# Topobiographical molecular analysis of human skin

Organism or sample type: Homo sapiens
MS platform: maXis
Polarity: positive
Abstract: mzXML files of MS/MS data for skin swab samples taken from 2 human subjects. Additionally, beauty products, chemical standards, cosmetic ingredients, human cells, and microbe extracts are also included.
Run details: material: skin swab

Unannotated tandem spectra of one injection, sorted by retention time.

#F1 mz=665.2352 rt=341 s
MAIN PEAKS, >15%: [337.1038	338.1070	351.1190	352.1215	365.1370	366.1319	663.3315]
OTHER PEAKS, <15%: [111.0823	154.9891	180.1116	227.0607	627.3672	663.3816	663.4494]

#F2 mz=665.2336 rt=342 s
MAIN PEAKS, >15%: [337.1041	338.1074	351.1193	352.1221]
OTHER PEAKS, <15%: [135.0801	199.1272	227.1269	337.2319	349.1944	353.0738	353.1247	631.3892	662.3853	663.3364]

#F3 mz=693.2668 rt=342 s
MAIN PEAKS, >15%: [351.1190	352.1236	365.1364	367.1336]
OTHER PEAKS, <15%: [337.1953	366.1329	366.1863	368.1509	381.2236	415.2431	423.2480	518.8027	655.4068	691.3826]

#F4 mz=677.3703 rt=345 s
MAIN PEAKS, >15%: [337.1032	365.1350	366.1380	677.3691]
OTHER PEAKS, <15%: [145.0958	260.1260	333.2064	338.1040	367.1446	451.3282	483.3083	657.4295	659.4370	675.3839]

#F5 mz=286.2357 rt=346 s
MAIN PEAKS, >15%: [105.0328	163.0752	164.0774	252.2017]
OTHER PEAKS, <15%: [134.0884	141.1249	149.1009	196.0866	221.1057	221.2298	235.2063	251.2021	269.2095	270.1577]

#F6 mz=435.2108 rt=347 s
MAIN PEAKS, >15%: [321.1419	322.1439	435.2090]
OTHER PEAKS, <15%: [115.0737	116.0869	119.0856	123.1177	162.1008	171.1047	276.1544	296.0957	319.0393	323.1524	433.2543]

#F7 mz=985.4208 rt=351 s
MAIN PEAKS, >15%: [131.0861	195.1135	671.4520	985.4243]
OTHER PEAKS, <15%: [117.0679	229.1598	304.2104	364.2325	565.2752	625.3033	626.2894	672.4583	981.4731	982.4865]

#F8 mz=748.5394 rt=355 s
MAIN PEAKS, >15%: [731.5151	748.5397]
OTHER PEAKS, <15%: [105.0704	109.1048	111.0383	281.0923	321.1841	549.3585	575.2868	713.4572	722.8801	730.3939	731.4477	732.5124]

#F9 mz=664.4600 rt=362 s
MAIN PEAKS, >15%: [365.1355	366.1371	647.4354	664.4611]
OTHER PEAKS, <15%: [163.0746	213.0856	269.2077	295.1777	319.2198	320.1875	362.1221	367.1422	643.4294	648.4385]

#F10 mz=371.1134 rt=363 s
MAIN PEAKS, >15%: [105.0329	163.0743	371.1127]
OTHER PEAKS, <15%: [106.0365	164.0770	166.9896	191.0143	212.9798	253.0112	309.0920	310.0960	311.0574	368.1412	369.1112]

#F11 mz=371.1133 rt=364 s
MAIN PEAKS, >15%: [105.0325	163.0734	371.1133]
OTHER PEAKS, <15%: [106.0362	164.0790	238.9969	253.0136	257.0127	283.2634	310.0973	311.0958	353.2678	368.1476	369.1194]

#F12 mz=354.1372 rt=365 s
MAIN PEAKS, >15%: [105.0321	293.1199	354.1373]
OTHER PEAKS, <15%: [106.0319	160.9915	163.0205	163.0745	164.0786	199.0447	201.0397	278.2232	282.0933	283.1026	313.1845]

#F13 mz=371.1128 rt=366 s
MAIN PEAKS, >15%: [105.0330	106.0359	163.0749	164.0796	371.1155]
OTHER PEAKS, <15%: [107.0380	191.0142	299.1738	310.0900	313.0573	315.0567	341.7008	353.2691	369.1529]

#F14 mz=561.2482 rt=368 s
MAIN PEAKS, >15%: [337.1089	355.1190	362.1280	390.1741	390.6761	561.2492]
OTHER PEAKS, <15%: [105.0327	163.0755	299.0559	356.1204	391.1750	392.1742	503.1334	521.1454]

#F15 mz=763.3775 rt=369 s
MAIN PEAKS, >15%: [421.2318	422.2339]
OTHER PEAKS, <15%: [146.9807	221.0541	321.1412	365.1349	366.1383	423.2367]

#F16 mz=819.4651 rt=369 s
MAIN PEAKS, >15%: [421.2315	422.2320]
OTHER PEAKS, <15%: [125.0955	147.1096	221.0552	222.0556	227.0607	268.2624	287.2354	399.2492	404.1105	423.2336	555.4893	617.3732]

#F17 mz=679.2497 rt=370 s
MAIN PEAKS, >15%: [337.1034	365.1346	366.1370]
OTHER PEAKS, <15%: [338.1068	367.1402]

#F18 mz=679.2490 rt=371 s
MAIN PEAKS, >15%: [337.1032	365.1348	366.1393]
OTHER PEAKS, <15%: [108.0883	337.1970	338.1051	339.1075	348.1105	364.0237	367.1389	379.2146	388.2154	675.3076]

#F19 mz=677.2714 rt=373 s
MAIN PEAKS, >15%: [337.1023	365.1355	366.1392]
OTHER PEAKS, <15%: [335.1199	338.1074	367.1425	657.4843	674.5053	675.5070]

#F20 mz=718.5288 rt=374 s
MAIN PEAKS, >15%: [701.5038	718.5319]
OTHER PEAKS, <15%: [133.0844	177.1078	199.2043	243.2303	265.1607	287.2580	337.0980	381.1051	453.3411	455.3349	547.3287	702.5057]

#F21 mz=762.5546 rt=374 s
MAIN PEAKS, >15%: [133.0865	745.5380	760.4562	762.5576]
OTHER PEAKS, <15%: [143.1079	149.0257	227.0589	365.1341	431.2988	481.5879	485.3605	506.7736	726.3967	759.4779]

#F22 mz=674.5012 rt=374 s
MAIN PEAKS, >15%: [365.1342	657.4785	674.5050]
OTHER PEAKS, <15%: [131.0850	133.0824	177.1128	221.1375	243.2332	265.1681	309.1900	318.2054	337.1002	366.1406	658.4837]

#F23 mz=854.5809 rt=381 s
MAIN PEAKS, >15%: [247.2006	854.5847]
OTHER PEAKS, <15%: [107.0483	121.0638	133.0819	165.0926	217.0244	227.1837	291.2386	460.2375	539.3256	837.5601	851.4467	851.5067]

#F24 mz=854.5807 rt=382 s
MAIN PEAKS, >15%: [247.2044	837.5473	854.5840]
OTHER PEAKS, <15%: [123.0780	148.0807	163.1072	189.1255	244.1474	301.1423	387.2368	555.3396	737.4012	746.9392	838.5203]

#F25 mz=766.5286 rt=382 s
MAIN PEAKS, >15%: [766.5281]
OTHER PEAKS, <15%: [133.0820	179.1338	193.1246	213.1137	243.1202	247.2096	272.1908	291.2279	365.1272	461.2446	749.5067	750.4980	763.4269]

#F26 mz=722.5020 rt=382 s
MAIN PEAKS, >15%: [177.0896	365.1370	366.1391	377.1953	379.1498	577.3030	705.4788	722.5021]
OTHER PEAKS, <15%: [201.1126	247.2018	380.1517	381.1204	401.2176	535.3221]

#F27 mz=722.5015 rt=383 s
MAIN PEAKS, >15%: [365.1351	379.1487	722.5025]
OTHER PEAKS, <15%: [135.0784	149.0952	201.1099	309.1816	337.1011	366.1392	377.1937	380.1559	705.4722	706.4805	719.4015]

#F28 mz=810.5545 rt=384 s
MAIN PEAKS, >15%: [810.5494]
OTHER PEAKS, <15%: [109.1027	119.0813	141.1076	153.0941	163.1128	193.1219	247.2032	267.0655	465.2738	487.2239	667.3912	794.5370	807.5433]

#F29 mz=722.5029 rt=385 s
MAIN PEAKS, >15%: [184.0726	379.1500	722.5016]
OTHER PEAKS, <15%: [147.0799	149.0977	247.2049	365.1342	366.1394	380.1501	381.1539	705.4771	706.4725	719.4467	719.5008]

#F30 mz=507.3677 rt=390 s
MAIN PEAKS, >15%: [133.0871	491.3607	498.8483	499.3564	499.8561	501.3348	501.8328	504.3027	505.3515	505.8592	507.3640]
OTHER PEAKS, <15%: [221.1332	415.2611	502.4770]

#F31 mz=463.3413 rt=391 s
MAIN PEAKS, >15%: [102.0660	135.1148	276.1543	370.7337	373.2107	454.8289	455.3277	457.3055	457.8028	461.8308	463.3444]
OTHER PEAKS, <15%: [243.1500	362.2295	446.3091]

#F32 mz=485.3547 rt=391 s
MAIN PEAKS, >15%: [133.0850	221.1388	283.1719	300.2029	395.2247	465.3757	466.3792	476.8404	477.3452	479.3279	479.8164	482.4052	483.4037	483.8448]

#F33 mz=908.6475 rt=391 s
MAIN PEAKS, >15%: [133.0856	908.6487]
OTHER PEAKS, <15%: [111.0803	163.1072	415.3503	739.4055	739.4487	870.0474	885.4502	891.6287	893.6185	904.8893	905.5029	906.5485]

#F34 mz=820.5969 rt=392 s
MAIN PEAKS, >15%: [820.5978]
OTHER PEAKS, <15%: [117.0907	133.0836	169.1934	227.1267	301.2683	309.1895	397.2414	469.9573	529.3117	803.5677	804.5719	805.5958	818.5811]

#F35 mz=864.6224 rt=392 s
MAIN PEAKS, >15%: [864.6219]
OTHER PEAKS, <15%: [133.0865	155.1451	177.1119	201.1609	221.1441	283.1527	293.1843	311.1799	813.5543	847.5868	848.5944	861.6104	862.6124]

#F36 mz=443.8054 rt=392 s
MAIN PEAKS, >15%: [124.0770	133.0838	307.1911	348.7221	351.1997	425.3252	432.8156	433.3180	435.2934	435.7940	436.2917	441.3214	441.8256	443.8025]

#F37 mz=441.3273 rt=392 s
MAIN PEAKS, >15%: [133.0847	177.1119	254.1371	348.7185	349.2169	351.1916	421.3531	422.3540	425.3212	432.8154	433.3126	435.2933	435.7914	439.8226]

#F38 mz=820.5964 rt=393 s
MAIN PEAKS, >15%: [820.5967]
OTHER PEAKS, <15%: [133.0838	149.0621	211.0906	227.1268	389.0151	473.2906	617.3566	751.5134	803.5615	804.5789	817.5108	818.4678	818.5950]

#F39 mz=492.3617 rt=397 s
MAIN PEAKS, >15%: [384.2395	392.7499	395.2223	483.8484	484.3503	484.8523	486.3258	486.8333	492.3615]
OTHER PEAKS, <15%: [133.0849	393.2482	395.7218	489.3561	490.3257]

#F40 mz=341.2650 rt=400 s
MAIN PEAKS, >15%: [341.2652]
OTHER PEAKS, <15%: [105.0329	106.0380	119.0835	141.1147	152.0946	163.0736	164.0781	165.1628	258.1160	277.1267	323.2556	323.6584	339.2563]

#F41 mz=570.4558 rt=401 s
MAIN PEAKS, >15%: [371.2246	553.4312	554.4355	570.4562]
OTHER PEAKS, <15%: [133.0865	177.1126	183.2134	221.1371	265.1624	283.1737	309.1899	315.2881	327.1969	555.4346]

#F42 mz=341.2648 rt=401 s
MAIN PEAKS, >15%: [105.0327	161.0949	163.0739	341.2650]
OTHER PEAKS, <15%: [106.0366	151.0372	167.1438	177.0961	181.0415	205.1213	241.0663	307.2642	324.6964	339.2211]

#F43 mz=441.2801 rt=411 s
MAIN PEAKS, >15%: [239.1470	421.3514	422.3542	441.2807]
OTHER PEAKS, <15%: [133.0865	141.1123	155.1006	177.1129	183.2105	192.1809	221.1341	240.1505	241.1551	423.3535]

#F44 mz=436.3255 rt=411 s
MAIN PEAKS, >15%: [157.1209	239.1482	421.3506]
OTHER PEAKS, <15%: [128.0705	133.0850	151.0989	158.1253	177.1079	189.1693	240.1493	340.2104	379.3666	422.3538	436.3215]

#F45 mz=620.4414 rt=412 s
MAIN PEAKS, >15%: [620.4400]
OTHER PEAKS, <15%: [105.0324	201.1581	216.1846	223.1398	254.0753	279.1160	291.1914	365.1523	380.1763	401.2303	494.3945	587.3931	617.4898]

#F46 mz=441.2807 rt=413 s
MAIN PEAKS, >15%: [133.0851	239.1474	421.3491	422.3553	441.2763]
OTHER PEAKS, <15%: [134.0869	177.1100	183.2101	195.1201	240.1514	241.1525	299.2556	333.2952	423.3552]

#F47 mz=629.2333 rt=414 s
MAIN PEAKS, >15%: [629.2332]
OTHER PEAKS, <15%: [106.0387	163.0723	163.1099	164.0788	165.0812	283.2600	327.2702	337.1109	409.2025	459.2657	466.3056	626.4400	627.4211]

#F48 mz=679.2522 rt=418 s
MAIN PEAKS, >15%: [337.1024	365.1341	366.1364]
OTHER PEAKS, <15%: [107.0866	173.1104	215.1394	291.1917	338.1046	363.3110	367.1418	439.2169	473.3209	663.4443	677.4348]

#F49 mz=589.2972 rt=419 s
MAIN PEAKS, >15%: [589.2975]
OTHER PEAKS, <15%: [107.9801	126.9413	142.9371	171.0995	177.1173	273.1660	278.0873	337.1004	398.2967	469.3495	470.3530	485.3390	551.3976]

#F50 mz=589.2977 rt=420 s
MAIN PEAKS, >15%: [589.2986]
OTHER PEAKS, <15%: [105.0705	142.9366	166.1659	221.0785	225.1088	265.0970	283.1154	333.2441	409.3472	442.3224	469.3476	485.3463	587.4001]

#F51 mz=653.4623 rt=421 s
MAIN PEAKS, >15%: [337.1020	338.1078	653.4620]
OTHER PEAKS, <15%: [100.1130	133.0839	177.1091	204.1156	365.1362	443.9588	575.4034	639.4380	651.3669	651.4380	651.4909]

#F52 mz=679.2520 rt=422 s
MAIN PEAKS, >15%: [337.1026	365.1334	366.1397	557.4046	677.3521]
OTHER PEAKS, <15%: [105.0318	338.1072	339.1068	367.1445	377.1934	395.3660	415.2234	558.4021	677.4523]

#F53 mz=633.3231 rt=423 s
MAIN PEAKS, >15%: [553.4266	630.2391	633.3251]
OTHER PEAKS, <15%: [131.0827	153.0548	233.1831	243.1729	337.1033	513.3717	514.3796	553.3736	613.4476	631.2455	631.4137]

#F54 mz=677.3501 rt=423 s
MAIN PEAKS, >15%: [337.1038	365.1350	366.1405	557.4037	677.3514]
OTHER PEAKS, <15%: [177.1119	284.1138	331.1709	338.1030	558.4089	559.4113	597.4548	633.3196	675.4550]

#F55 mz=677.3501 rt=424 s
MAIN PEAKS, >15%: [337.1037	365.1341	557.4008	677.3492]
OTHER PEAKS, <15%: [338.1045	366.1368	377.2589	513.3613	558.4031	576.4153	577.4175	597.4571	627.4037	675.4600]

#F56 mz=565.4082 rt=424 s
MAIN PEAKS, >15%: [556.8955	557.3981	565.4094]
OTHER PEAKS, <15%: [133.0848	177.1109	325.1945	333.1848	377.2107	519.3193	557.9026	558.4005	559.3741	559.8687	560.3746]

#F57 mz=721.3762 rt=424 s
MAIN PEAKS, >15%: [601.4254	721.3776]
OTHER PEAKS, <15%: [124.9889	142.9353	283.1132	553.3735	602.4315	617.4162	619.4304	620.4431	621.4415	642.4480	701.5411	719.4341]

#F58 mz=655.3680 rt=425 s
MAIN PEAKS, >15%: [338.1097	365.1340	435.3240	575.4087	576.4142]
OTHER PEAKS, <15%: [172.1361	209.1511	339.1120	399.7024	483.3655	515.7778	570.4594	652.3831	653.4046]

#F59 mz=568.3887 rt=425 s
MAIN PEAKS, >15%: [556.8965	557.3925	565.4068	565.9098	566.4100	568.3906]
OTHER PEAKS, <15%: [124.0792	178.1108	470.8241	525.2838	558.4008	559.3720	559.8696	560.3795]

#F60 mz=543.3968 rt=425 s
MAIN PEAKS, >15%: [534.8842	543.3971]
OTHER PEAKS, <15%: [102.0665	133.0860	177.1093	333.1891	492.3628	494.8433	535.3819	535.8824	536.3882	537.3607	537.8625	538.3684]

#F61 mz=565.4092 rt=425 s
MAIN PEAKS, >15%: [133.0861	516.8481	556.8955	565.4109]
OTHER PEAKS, <15%: [111.0803	323.1470	325.1949	461.2617	480.2538	509.9947	517.3525	559.8674	563.3358	563.3760]

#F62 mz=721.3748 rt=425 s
MAIN PEAKS, >15%: [601.4291	721.3777]
OTHER PEAKS, <15%: [172.0865	237.0761	239.0857	311.1870	365.1289	557.4062	602.4277	620.4464	621.4430	641.4850	719.4314	719.4826]

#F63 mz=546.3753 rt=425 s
MAIN PEAKS, >15%: [534.8839	535.3847	535.8900	537.3572	537.8635	543.3942	543.8969	544.4006	546.3746]
OTHER PEAKS, <15%: [133.0846	177.1100	221.1406	285.2729	525.2866]

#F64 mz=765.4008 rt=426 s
MAIN PEAKS, >15%: [507.4014	645.4545	646.4539	664.4619	765.4016]
OTHER PEAKS, <15%: [217.0712	240.0979	313.2737	421.2994	645.2561	665.4713	749.4716	762.4545	763.5200]

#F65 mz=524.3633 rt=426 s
MAIN PEAKS, >15%: [133.0852	512.8713	513.3721	515.3481	515.8457	521.3840	521.8843	522.3884	524.3641]
OTHER PEAKS, <15%: [221.1351	414.7581	417.2375	513.8738	514.3776]

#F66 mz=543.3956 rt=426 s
MAIN PEAKS, >15%: [133.0849	492.3648	497.3264	525.3774	534.8866	535.3867	535.8810	543.3950]
OTHER PEAKS, <15%: [118.0983	228.1303	498.4842	507.4883	515.3441	526.3792]

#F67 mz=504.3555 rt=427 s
MAIN PEAKS, >15%: [329.3051	493.3349	501.3210	501.8500	502.3498]
OTHER PEAKS, <15%: [219.1294	406.2513	422.2425	471.8254	481.2737	487.3399	493.8348	494.3381	502.8514]

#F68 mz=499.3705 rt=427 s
MAIN PEAKS, >15%: [490.8568	491.3581	491.8594	493.3356	493.8346	499.3694]
OTHER PEAKS, <15%: [133.0849	177.0914	177.1134	221.1385	285.2745	395.2245	492.3604	494.3358]

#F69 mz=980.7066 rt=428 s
MAIN PEAKS, >15%: [980.7078]
OTHER PEAKS, <15%: [111.1137	180.0235	207.1316	297.0968	297.2407	357.2164	417.3257	441.2857	609.3913	661.4613	963.6791	964.6907	976.5500]

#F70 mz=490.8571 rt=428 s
MAIN PEAKS, >15%: [133.0846	211.1338	243.1530	285.2762	384.2328	392.7461	393.7543	482.3421	489.3176	490.8541]
OTHER PEAKS, <15%: [166.0914	221.1541	453.3510	488.3036]

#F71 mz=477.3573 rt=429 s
MAIN PEAKS, >15%: [133.0856	468.8450	469.3461	469.8416	471.3203	471.8216	477.3551]
OTHER PEAKS, <15%: [285.2768	329.3042	362.2196	370.7342	373.2101	460.3290	472.3208]

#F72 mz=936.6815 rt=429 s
MAIN PEAKS, >15%: [936.6801]
OTHER PEAKS, <15%: [131.0871	133.0844	203.0204	225.1235	302.9821	342.1159	378.1744	395.3575	493.3437	539.3482	875.1091	919.6635	920.6594]

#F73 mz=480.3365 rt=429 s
MAIN PEAKS, >15%: [221.1395	232.1287	373.2118	468.8432	469.3449	469.8478	471.3209	471.8204	472.3243	477.3575	477.8563	478.3553	480.3351]
OTHER PEAKS, <15%: [199.1216]

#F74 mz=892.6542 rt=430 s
MAIN PEAKS, >15%: [892.6553]
OTHER PEAKS, <15%: [107.0853	133.0829	133.1009	163.1097	241.2605	265.1660	285.2820	315.2225	691.1581	875.6254	876.6241	877.6600	889.5654]

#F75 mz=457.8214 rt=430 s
MAIN PEAKS, >15%: [340.2074	446.8318	447.3313	447.8308	449.3082	449.8086	450.3137	455.3440	455.8451	457.8204]
OTHER PEAKS, <15%: [133.0837	340.7091	351.1964	351.6991]

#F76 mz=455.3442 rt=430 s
MAIN PEAKS, >15%: [340.2108	446.8298	447.3308	447.8301	449.3086	449.8086	455.3448]
OTHER PEAKS, <15%: [133.0822	177.1104	325.2930	326.2894	438.8156	448.3313	453.3553]

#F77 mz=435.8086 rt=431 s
MAIN PEAKS, >15%: [329.1874	417.3358	424.8207	425.3187	427.2956	427.7958	435.8061]
OTHER PEAKS, <15%: [177.1118	276.1562	329.6892	418.3359	425.8179	428.2987	433.3383]

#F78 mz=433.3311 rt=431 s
MAIN PEAKS, >15%: [318.1948	329.1855	329.6871	416.3053	417.3296	424.8164	425.3157	425.8186	427.2943	427.7971	428.3011	433.3301]
OTHER PEAKS, <15%: [318.6925	416.8072]

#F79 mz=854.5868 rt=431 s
MAIN PEAKS, >15%: [850.6334	854.5884]
OTHER PEAKS, <15%: [191.1294	397.2456	495.3112	515.2772	528.3606	596.3265	615.4333	833.6074	834.6700	851.5391	851.6422	852.6023]

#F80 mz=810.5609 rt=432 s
MAIN PEAKS, >15%: [810.5610]
OTHER PEAKS, <15%: [231.1079	333.2081	337.0930	350.7565	359.1768	433.2511	481.2909	592.5187	761.4895	789.5697	806.6092	807.4836	807.6122]

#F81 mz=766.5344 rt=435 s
MAIN PEAKS, >15%: [295.2082	766.5355]
OTHER PEAKS, <15%: [124.0814	133.0882	222.1445	343.2704	365.1358	425.0864	448.2585	461.3143	463.2234	585.1711	763.5137	763.5733]

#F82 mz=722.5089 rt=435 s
MAIN PEAKS, >15%: [722.5070]
OTHER PEAKS, <15%: [133.0865	151.1071	177.0922	193.1301	227.1386	297.2100	365.1322	381.1148	701.5072	718.5535	718.9620	719.4461	719.5660]

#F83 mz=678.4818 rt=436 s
MAIN PEAKS, >15%: [337.1037	365.1341	678.4832]
OTHER PEAKS, <15%: [112.1262	277.1662	338.1049	347.2653	365.1880	366.1375	367.1276	657.4952	660.4547	674.5367	675.5334]

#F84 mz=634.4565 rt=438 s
MAIN PEAKS, >15%: [634.4556]
OTHER PEAKS, <15%: [169.1286	252.1804	271.1584	295.2287	299.1943	369.2962	435.2009	572.1865	593.4468	614.4838	631.4987	632.2192	632.4309]

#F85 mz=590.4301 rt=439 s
MAIN PEAKS, >15%: [590.4290]
OTHER PEAKS, <15%: [147.1192	168.1089	223.0907	233.0799	239.1929	290.2860	384.1928	411.3573	465.2152	530.3411	587.4117	587.4954	588.8512]

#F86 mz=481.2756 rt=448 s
MAIN PEAKS, >15%: [481.2754]
OTHER PEAKS, <15%: [117.0893	127.1487	133.0819	141.1136	167.1077	243.1480	265.1519	283.1779	309.2504	463.3947	464.3819	475.8483	478.3210]

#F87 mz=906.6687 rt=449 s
MAIN PEAKS, >15%: [889.6531	906.6707]
OTHER PEAKS, <15%: [91.0557	111.1158	177.1145	243.1604	262.1432	399.1578	472.2442	577.4297	593.3674	611.3267	625.3271	904.5312]

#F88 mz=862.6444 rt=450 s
MAIN PEAKS, >15%: [862.6434]
OTHER PEAKS, <15%: [177.1091	213.1550	241.0783	248.1553	273.0802	299.2964	381.1302	391.2543	405.3342	503.3194	534.3043	845.6190	859.5447]

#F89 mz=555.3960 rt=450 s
MAIN PEAKS, >15%: [173.1364	211.1303	283.1513	309.2783	403.2698	429.2818	461.2143	479.4290	506.3615	546.8826	547.3743	549.3511	553.2654	555.3920]

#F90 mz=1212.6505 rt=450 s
MAIN PEAKS, >15%: [105.0324	111.0425	129.0546	177.0906	201.1113	273.1675	377.1904	401.2133	603.3096	604.3232	745.3340	799.3892	945.4362	1212.6552]

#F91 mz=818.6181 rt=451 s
MAIN PEAKS, >15%: [818.6160]
OTHER PEAKS, <15%: [105.0317	131.0689	156.1049	207.1288	253.1917	377.2472	499.3487	517.0561	721.5125	801.5894	802.6031	803.5753	816.5237]
